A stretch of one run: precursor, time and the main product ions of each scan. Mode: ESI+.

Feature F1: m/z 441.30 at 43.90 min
|Peak m/z|RA|
|-----|-----|
|149.36|0.33|
|184.07|0.37|
|226.94|0.32|
|251.13|0.30|
|300.04|0.32|
|310.19|0.36|
|311.14|0.28|
|325.91|0.35|
|358.14|0.36|
|368.24|0.32|
|371.16|0.29|
|374.15|0.54|
|377.23|0.34|
|406.66|0.37|
|438.66|0.34|
|441.25|0.55|
|441.30|1.00|
|441.40|0.47|

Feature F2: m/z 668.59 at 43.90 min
|Peak m/z|RA|
|-----|-----|
|49.66|0.38|
|135.00|0.25|
|226.96|0.45|
|238.25|0.25|
|384.38|0.33|
|469.92|0.24|
|475.87|0.27|
|527.39|0.28|
|532.34|0.34|
|632.95|0.30|
|665.37|0.38|
|665.43|0.28|
|665.92|0.30|
|666.45|0.27|
|666.51|0.25|
|666.57|0.30|
|668.52|0.41|
|668.60|1.00|

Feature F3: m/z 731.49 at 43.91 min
|Peak m/z|RA|
|-----|-----|
|184.08|0.48|
|226.95|0.49|
|330.88|0.41|
|337.31|0.40|
|339.29|0.59|
|345.77|0.42|
|414.24|0.40|
|433.40|0.43|
|479.36|0.37|
|481.22|0.40|
|495.27|0.66|
|513.26|0.37|
|663.81|0.37|
|667.53|0.58|
|687.47|0.40|
|688.47|0.38|
|727.90|0.40|
|731.50|1.00|

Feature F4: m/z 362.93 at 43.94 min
|Peak m/z|RA|
|-----|-----|
|84.18|0.17|
|90.97|0.17|
|121.10|0.19|
|136.46|0.16|
|158.97|1.00|
|159.96|0.20|
|199.29|0.18|
|226.82|0.20|
|226.95|0.70|
|227.96|0.25|
|268.29|0.16|
|293.18|0.22|
|300.17|0.18|
|360.31|0.16|
|360.37|0.22|
|362.70|0.16|
|363.20|0.16|
|363.32|0.22|

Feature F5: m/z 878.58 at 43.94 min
|Peak m/z|RA|
|-----|-----|
|135.00|0.27|
|146.98|0.29|
|217.11|0.58|
|226.95|0.45|
|227.96|0.36|
|250.17|0.27|
|265.96|0.51|
|270.98|0.37|
|362.91|0.28|
|627.52|0.45|
|628.53|0.28|
|741.85|0.26|
|746.88|0.28|
|751.52|0.40|
|810.58|0.47|
|811.60|0.29|
|876.65|0.31|
|878.59|1.00|

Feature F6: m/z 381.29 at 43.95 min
|Peak m/z|RA|
|-----|-----|
|46.93|0.69|
|91.81|0.58|
|96.02|0.87|
|184.08|1.00|
|201.11|0.83|
|226.95|0.58|
|265.27|0.75|
|266.21|0.71|
|313.20|0.73|
|317.23|0.54|
|337.33|0.69|
|338.18|0.73|
|338.35|0.92|
|338.39|0.65|
|352.94|0.69|
|363.25|0.71|
|379.25|0.65|
|381.30|0.77|

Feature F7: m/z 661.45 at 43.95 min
|Peak m/z|RA|
|-----|-----|
|130.16|0.22|
|135.00|0.24|
|171.49|0.24|
|214.14|0.24|
|226.95|0.24|
|265.97|0.24|
|301.21|0.44|
|452.77|0.32|
|471.22|0.25|
|495.26|0.33|
|537.82|0.31|
|600.53|0.23|
|617.35|0.23|
|657.42|0.25|
|659.40|0.30|
|659.52|0.26|
|661.46|1.00|
|661.52|0.32|

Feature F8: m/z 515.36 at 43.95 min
|Peak m/z|RA|
|-----|-----|
|68.82|0.27|
|121.39|0.23|
|158.96|0.22|
|175.95|0.28|
|226.95|0.18|
|242.92|0.18|
|316.82|0.20|
|378.36|0.18|
|379.91|0.25|
|381.30|0.27|
|416.18|0.21|
|460.86|0.20|
|495.25|0.17|
|510.86|0.27|
|511.34|0.21|
|512.39|0.20|
|515.36|1.00|
|515.44|0.29|

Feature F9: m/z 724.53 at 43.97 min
|Peak m/z|RA|
|-----|-----|
|162.94|0.25|
|173.14|0.25|
|206.04|0.23|
|219.23|0.25|
|278.20|0.24|
|290.93|0.20|
|379.18|0.22|
|488.35|0.25|
|524.24|0.20|
|525.23|0.25|
|657.48|0.26|
|667.68|0.22|
|685.43|1.00|
|686.44|0.48|
|687.45|0.24|
|721.49|0.31|
|722.49|0.22|
|724.53|0.77|

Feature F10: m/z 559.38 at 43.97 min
|Peak m/z|RA|
|-----|-----|
|107.07|0.19|
|148.94|0.18|
|310.98|0.19|
|334.67|0.17|
|353.28|0.16|
|362.91|0.17|
|423.06|0.15|
|427.85|0.21|
|473.34|0.41|
|473.94|0.16|
|513.36|0.16|
|525.49|0.15|
|526.82|0.26|
|556.35|0.23|
|556.84|0.21|
|559.13|0.46|
|559.38|1.00|
|559.60|0.22|

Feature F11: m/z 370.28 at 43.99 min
|Peak m/z|RA|
|-----|-----|
|91.54|0.14|
|135.06|0.11|
|137.13|0.12|
|202.13|0.15|
|266.28|0.13|
|267.29|0.15|
|292.13|0.12|
|301.20|0.13|
|302.21|0.12|
|304.08|0.12|
|324.28|0.22|
|324.32|0.14|
|327.09|0.12|
|335.26|0.17|
|366.21|0.19|
|367.28|0.18|
|370.27|1.00|
|370.39|0.18|

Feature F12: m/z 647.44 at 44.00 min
|Peak m/z|RA|
|-----|-----|
|117.20|0.30|
|232.90|0.28|
|264.27|0.50|
|327.08|0.30|
|382.93|0.32|
|485.27|0.34|
|488.33|0.32|
|584.25|0.33|
|586.02|0.29|
|601.44|0.37|
|625.24|0.31|
|629.60|0.31|
|644.39|0.29|
|644.60|0.39|
|645.44|0.45|
|645.53|0.40|
|645.57|0.30|
|647.44|1.00|

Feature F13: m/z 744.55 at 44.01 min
|Peak m/z|RA|
|-----|-----|
|124.03|0.28|
|167.98|0.24|
|184.07|0.44|
|226.95|0.41|
|265.97|0.25|
|270.97|0.46|
|306.28|0.26|
|339.45|0.33|
|363.94|0.27|
|430.92|0.35|
|489.19|0.30|
|603.53|1.00|
|604.54|0.96|
|605.53|0.35|
|605.90|0.39|
|741.53|0.55|
|744.45|0.25|
|744.55|0.58|

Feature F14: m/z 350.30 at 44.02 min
|Peak m/z|RA|
|-----|-----|
|85.10|0.06|
|118.07|0.28|
|188.07|0.28|
|210.99|0.28|
|265.28|0.22|
|282.01|0.08|
|288.21|0.28|
|304.26|0.30|
|331.30|0.19|
|334.32|0.16|
|337.84|0.16|
|350.17|0.22|
|350.21|0.19|
|350.30|1.00|

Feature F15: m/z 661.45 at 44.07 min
|Peak m/z|RA|
|-----|-----|
|113.11|0.29|
|265.28|0.30|
|324.12|0.29|
|341.06|0.23|
|353.89|0.26|
|469.91|0.23|
|488.84|0.36|
|495.26|0.24|
|600.55|0.28|
|630.83|0.36|
|658.42|0.25|
|658.50|0.40|
|658.57|0.25|
|658.71|0.24|
|659.56|0.28|
|659.60|0.35|
|661.45|1.00|
|661.55|0.28|

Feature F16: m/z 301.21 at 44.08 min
|Peak m/z|RA|
|-----|-----|
|124.18|0.18|
|176.14|0.49|
|178.99|0.17|
|212.23|0.58|
|216.41|0.51|
|232.60|0.36|
|235.13|0.38|
|276.63|0.05|
|296.78|0.22|
|299.20|0.30|
|301.14|0.23|
|301.22|1.00|
|301.25|0.28|

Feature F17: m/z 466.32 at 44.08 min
|Peak m/z|RA|
|-----|-----|
|67.96|0.17|
|184.07|0.19|
|259.80|0.13|
|265.96|0.15|
|286.02|0.14|
|307.18|0.14|
|312.14|0.13|
|337.57|0.15|
|351.20|0.21|
|395.94|0.14|
|401.28|0.16|
|416.18|0.14|
|427.16|0.14|
|458.88|0.17|
|464.31|0.15|
|464.39|0.13|
|466.32|1.00|
|466.53|0.16|

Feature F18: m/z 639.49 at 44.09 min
|Peak m/z|RA|
|-----|-----|
|133.73|0.24|
|212.05|0.29|
|226.95|0.26|
|264.27|0.26|
|283.26|0.30|
|301.20|0.41|
|311.30|0.28|
|430.91|0.32|
|438.20|0.27|
|488.76|0.27|
|502.02|0.32|
|504.86|0.34|
|566.90|0.32|
|575.47|0.28|
|636.30|0.24|
|636.37|0.26|
|639.40|0.48|
|639.50|1.00|

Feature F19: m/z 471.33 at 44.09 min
|Peak m/z|RA|
|-----|-----|
|89.52|0.34|
|121.01|0.36|
|129.99|0.46|
|135.00|0.31|
|154.16|0.33|
|236.11|0.36|
|242.79|0.29|
|265.97|0.45|
|270.98|0.29|
|284.87|0.39|
|327.14|0.43|
|364.03|0.39|
|388.21|0.33|
|403.27|0.55|
|425.34|0.37|
|469.31|0.38|
|471.09|0.27|
|471.33|1.00|

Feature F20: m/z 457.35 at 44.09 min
|Peak m/z|RA|
|-----|-----|
|177.11|0.33|
|261.13|0.27|
|270.27|0.39|
|296.54|0.27|
|323.03|0.37|
|323.16|0.26|
|354.12|0.22|
|388.21|0.36|
|391.33|0.22|
|413.27|0.25|
|413.27|0.24|
|427.82|0.24|
|455.22|0.21|
|455.28|0.28|
|455.34|0.54|
|457.36|1.00|
|457.40|0.78|
|457.43|0.41|

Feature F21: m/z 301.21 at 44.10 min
|Peak m/z|RA|
|-----|-----|
|89.54|0.18|
|91.07|0.19|
|143.53|0.20|
|145.66|0.14|
|184.00|0.19|
|198.68|0.21|
|203.99|0.16|
|210.22|0.20|
|212.24|0.20|
|216.71|0.14|
|217.14|0.15|
|229.85|0.12|
|246.84|0.22|
|274.75|0.18|
|299.18|0.13|
|301.15|0.18|
|301.21|1.00|
|301.25|0.18|

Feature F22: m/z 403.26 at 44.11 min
|Peak m/z|RA|
|-----|-----|
|126.17|0.30|
|135.02|0.38|
|136.78|0.32|
|147.09|0.39|
|181.71|0.38|
|184.08|0.43|
|185.07|0.33|
|197.35|0.26|
|259.06|0.46|
|266.98|0.50|
|284.26|0.41|
|296.23|0.29|
|337.11|0.28|
|350.16|0.37|
|364.53|0.26|
|403.21|0.42|
|403.26|1.00|
|403.34|0.29|

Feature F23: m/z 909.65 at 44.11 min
|Peak m/z|RA|
|-----|-----|
|146.99|0.31|
|362.94|0.24|
|403.26|0.34|
|553.22|0.26|
|554.23|0.24|
|628.88|0.23|
|629.23|0.43|
|639.21|0.23|
|774.55|0.22|
|779.60|0.21|
|821.62|0.23|
|823.99|0.24|
|837.57|0.22|
|838.52|0.23|
|839.40|0.22|
|907.53|0.25|
|907.82|0.22|
|909.66|1.00|

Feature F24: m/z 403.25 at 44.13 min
|Peak m/z|RA|
|-----|-----|
|67.09|0.30|
|162.97|0.35|
|184.08|0.37|
|202.99|0.37|
|265.96|0.30|
|291.23|0.41|
|335.22|0.25|
|336.37|0.37|
|340.37|0.27|
|360.33|0.52|
|365.59|0.25|
|372.22|0.34|
|400.26|0.30|
|400.99|0.25|
|401.09|0.29|
|403.06|0.27|
|403.26|1.00|
|403.31|0.37|

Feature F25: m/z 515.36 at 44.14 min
|Peak m/z|RA|
|-----|-----|
|135.00|0.28|
|242.94|0.27|
|245.09|0.27|
|297.59|0.24|
|362.92|0.27|
|369.21|0.26|
|402.78|0.22|
|430.34|0.26|
|460.94|0.26|
|473.32|0.24|
|474.30|0.28|
|512.31|0.20|
|513.30|0.25|
|513.34|0.23|
|513.42|0.23|
|515.27|0.26|
|515.34|1.00|
|515.47|0.28|

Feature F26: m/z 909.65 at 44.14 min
|Peak m/z|RA|
|-----|-----|
|120.82|0.22|
|158.96|0.29|
|428.61|0.25|
|435.28|0.20|
|553.22|0.31|
|554.22|0.24|
|702.86|0.21|
|779.61|0.20|
|780.61|0.22|
|837.49|0.24|
|838.54|0.26|
|840.59|0.24|
|891.58|0.22|
|897.16|0.21|
|904.58|0.23|
|906.59|0.23|
|907.52|0.56|
|909.65|1.00|

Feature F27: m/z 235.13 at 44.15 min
|Peak m/z|RA|
|-----|-----|
|47.32|0.28|
|148.71|0.11|
|166.92|0.28|
|189.88|0.13|
|196.06|0.22|
|212.01|0.22|
|233.11|0.25|
|233.42|0.09|
|235.02|0.33|
|235.07|0.25|
|235.13|1.00|
|235.31|0.15|
|235.37|0.22|
|235.46|0.33|
|235.51|0.17|

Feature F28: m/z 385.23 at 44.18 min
|Peak m/z|RA|
|-----|-----|
|141.09|0.10|
|183.00|0.10|
|250.05|0.13|
|257.20|0.09|
|263.05|0.09|
|278.65|0.12|
|287.14|0.12|
|317.19|0.13|
|326.34|0.09|
|330.75|0.13|
|338.02|0.12|
|354.72|0.11|
|355.18|0.09|
|383.28|0.30|
|385.17|0.10|
|385.23|1.00|
|385.29|0.16|
|385.35|0.10|

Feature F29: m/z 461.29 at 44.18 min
|Peak m/z|RA|
|-----|-----|
|146.85|0.19|
|223.06|0.19|
|292.05|0.25|
|314.07|0.22|
|317.32|0.30|
|362.87|0.25|
|393.21|0.19|
|395.28|0.23|
|396.27|0.23|
|402.27|0.22|
|458.33|0.25|
|458.36|0.29|
|459.19|0.21|
|459.37|0.51|
|459.49|0.26|
|461.28|1.00|
|461.38|0.22|
|461.43|0.19|

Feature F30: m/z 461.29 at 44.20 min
|Peak m/z|RA|
|-----|-----|
|137.00|0.19|
|150.25|0.24|
|216.13|0.18|
|216.86|0.19|
|257.89|0.19|
|263.15|0.18|
|310.98|0.25|
|376.21|0.20|
|395.28|0.31|
|396.31|0.24|
|401.26|0.24|
|403.25|0.18|
|415.27|0.21|
|438.30|0.23|
|443.25|0.29|
|461.29|1.00|
|461.33|0.22|
|461.40|0.20|

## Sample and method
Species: Mus musculus
MS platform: maXis
Study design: Mass spectrometry of mouse samples from a maternal immune stimulation model of autism. Samples cover feces, intestine, cecum, brain and serum, plus plant feed and control runs.
Material: intestine
Title: Autism MIA mouse model 20140808
Keywords: proteomics
